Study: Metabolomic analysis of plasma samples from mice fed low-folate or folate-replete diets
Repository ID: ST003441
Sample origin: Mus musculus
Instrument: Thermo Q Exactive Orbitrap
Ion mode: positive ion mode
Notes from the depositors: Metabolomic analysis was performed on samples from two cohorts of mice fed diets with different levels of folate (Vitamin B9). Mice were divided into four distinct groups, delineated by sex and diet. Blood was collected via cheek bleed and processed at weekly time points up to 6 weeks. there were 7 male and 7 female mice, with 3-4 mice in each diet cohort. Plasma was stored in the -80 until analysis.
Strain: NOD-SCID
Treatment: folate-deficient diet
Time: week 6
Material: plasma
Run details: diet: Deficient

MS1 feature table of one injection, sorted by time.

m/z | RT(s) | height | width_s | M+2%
828.551 | 97 | 4.7e5 | 17 | -
89.953 | 97 | 4.6e5 | 13 | -
86.727 | 97 | 4.1e5 | 16 | -
758.023 | 97 | 4.0e5 | 13 | -
90.176 | 97 | 3.6e5 | 15 | -
742.537 | 97 | 3.4e5 | 12 | -
778.535 | 97 | 2.8e5 | 7 | -
90.289 | 97 | 1.9e5 | 8 | -
798.598 | 98 | 6.9e5 | 20 | -
824.614 | 98 | 5.2e5 | 27 | -
793.591 | 98 | 5.1e5 | 15 | -
818.604 | 98 | 4.4e5 | 14 | -
90.064 | 98 | 4.2e5 | 17 | -
223.064 | 98 | 3.9e5 | 15 | -
84.060 | 98 | 3.6e5 | 16 | -
87.173 | 98 | 3.5e5 | 16 | -
770.600 | 98 | 3.0e5 | 20 | -
745.591 | 98 | 3.0e5 | 20 | -
858.591 | 98 | 2.9e5 | 9 | -
189.892 | 98 | 2.3e5 | 20 | -
78.174 | 98 | 2.0e5 | 9 | -
862.629 | 99 | 5.9e5 | 25 | -
90.290 | 99 | 5.6e5 | 14 | -
775.601 | 99 | 5.4e5 | 13 | -
92.844 | 99 | 5.3e5 | 17 | -
742.574 | 99 | 4.9e5 | 12 | -
766.536 | 99 | 4.8e5 | 24 | -
821.587 | 99 | 4.7e5 | 14 | -
87.285 | 99 | 3.4e5 | 9 | -
87.509 | 100 | 5.9e5 | 38 | -
84.506 | 100 | 5.4e5 | 29 | -
791.622 | 100 | 3.9e5 | 28 | -
87.622 | 100 | 3.6e5 | 23 | -
678.469 | 100 | 2.5e5 | 7 | -
312.326 | 101 | 5.8e5 | 17 | -
746.603 | 101 | 5.0e5 | 15 | -
245.226 | 101 | 4.0e5 | 10 | -
731.539 | 101 | 3.7e5 | 12 | -
684.201 | 101 | 2.5e5 | 7 | -
369.351 | 102 | 5.8e5 | 15 | -
184.069 | 102 | 4.9e5 | 21 | -
284.294 | 102 | 3.8e5 | 22 | -
92.731 | 102 | 3.3e5 | 28 | -
90.401 | 102 | 3.0e5 | 17 | -
338.342 | 102 | 2.6e5 | 7 | -
795.607 | 104 | 6.8e5 | 15 | -
744.589 | 104 | 6.8e5 | 21 | -
563.551 | 104 | 6.6e5 | 13 | -
87.623 | 104 | 4.6e5 | 18 | -
84.731 | 104 | 4.3e5 | 25 | -
736.575 | 104 | 4.1e5 | 14 | -
287.237 | 104 | 3.6e5 | 10 | -
84.731 | 104 | 2.1e5 | 14 | -
265.252 | 105 | 6.3e5 | 18 | -
839.632 | 105 | 6.0e5 | 35 | -
267.172 | 105 | 5.9e5 | 13 | -
321.242 | 105 | 5.5e5 | 9 | -
636.555 | 105 | 3.9e5 | 23 | -
251.000 | 105 | 3.4e5 | 12 | -
387.192 | 105 | 3.1e5 | 10 | -
117.070 | 105 | 3.0e5 | 16 | -
313.176 | 105 | 2.8e5 | 8 | -
281.247 | 105 | 2.7e5 | 5 | -
303.232 | 106 | 5.4e5 | 10 | -
392.254 | 106 | 5.1e5 | 14 | -
346.168 | 106 | 4.1e5 | 10 | -
98.984 | 106 | 4.1e5 | 16 | -
650.438 | 106 | 3.4e5 | 12 | -
586.273 | 107 | 5.0e5 | 7 | -
331.002 | 107 | 4.1e5 | 10 | -
279.232 | 107 | 3.9e5 | 16 | -
802.624 | 107 | 3.6e5 | 15 | -
305.248 | 107 | 3.6e5 | 7 | -
415.211 | 107 | 2.8e5 | 7 | -
299.161 | 107 | 2.6e5 | 7 | -
373.128 | 108 | 5.6e5 | 16 | -
527.297 | 108 | 4.9e5 | 15 | -
343.188 | 108 | 4.3e5 | 14 | -
480.309 | 109 | 6.7e5 | 23 | -
453.368 | 109 | 6.4e5 | 13 | -
278.248 | 109 | 4.4e5 | 20 | -
172.170 | 109 | 4.1e5 | 7 | -
820.619 | 109 | 3.5e5 | 27 | -
580.433 | 109 | 3.4e5 | 24 | -
506.359 | 109 | 3.4e5 | 17 | -
87.734 | 109 | 2.1e5 | 18 | -
173.154 | 111 | 4.9e5 | 10 | -
87.623 | 111 | 4.2e5 | 25 | -
100.076 | 111 | 3.2e5 | 10 | -
71.072 | 111 | 3.1e5 | 14 | -
219.195 | 111 | 3.0e5 | 9 | -
193.134 | 111 | 3.0e5 | 16 | -
208.191 | 111 | 2.5e5 | 6 | -
265.180 | 112 | 5.4e5 | 9 | -
426.357 | 112 | 4.8e5 | 21 | -
520.655 | 112 | 4.0e5 | 7 | -
257.267 | 112 | 3.3e5 | 13 | -
140.011 | 112 | 2.8e5 | 9 | -
192.138 | 113 | 5.1e5 | 8 | -
992.673 | 114 | 6.6e5 | 12 | -
